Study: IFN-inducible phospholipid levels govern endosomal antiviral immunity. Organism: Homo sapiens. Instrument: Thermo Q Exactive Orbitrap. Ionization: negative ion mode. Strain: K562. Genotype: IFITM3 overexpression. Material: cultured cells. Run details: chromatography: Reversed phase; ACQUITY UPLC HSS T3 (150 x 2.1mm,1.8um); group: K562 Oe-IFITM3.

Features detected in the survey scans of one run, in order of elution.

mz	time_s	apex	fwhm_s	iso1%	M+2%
613.398	476	1.6e4	6	37	-
395.246	476	6.6e3	3	-	-
561.382	476	6.1e3	5	-	-
156.066	476	4.6e3	107	-	-
271.086	476	4.1e3	15	-	-
489.280	476	2.6e4	3	-	-
302.964	476	4.9e3	7	-	-
159.939	476	4.6e3	4	-	-
235.954	476	4.6e3	3	-	-
828.579	477	6.1e3	42	-	-
289.947	477	5.3e3	6	-	-
775.536	477	5.1e3	18	-	-
803.568	477	3.9e3	6	-	-
777.589	478	5.8e3	20	-	-
176.930	478	4.4e3	5	-	-
204.114	478	4.4e3	7	-	-
268.237	478	4.0e3	11	-	-
384.178	479	1.7e4	533	-	-
394.177	479	6.3e3	29	-	-
561.225	479	4.4e3	5	-	-
296.261	479	4.2e3	6	-	-
202.940	479	3.9e3	7	-	-
325.168	479	1.8e4	20	49	-
232.925	479	4.5e3	4	-	-
828.617	479	4.2e3	4	-	-
297.145	479	3.9e3	16	-	-
195.855	479	3.8e3	4	-	-
651.343	480	1.8e4	26	56	-
303.234	480	1.6e4	5	-	-
471.335	480	1.0e4	8	-	-
153.066	480	5.4e3	26	-	-
168.103	480	4.0e3	5	-	-
453.291	481	1.3e4	3	-	-
457.319	481	2.5e4	5	20	-
229.181	481	5.5e3	35	-	-
305.024	481	5.3e3	21	-	-
223.029	481	4.7e3	7	-	-
580.365	482	3.0e4	5	-	-
567.352	482	1.1e4	5	-	-
658.370	482	6.1e3	10	-	-
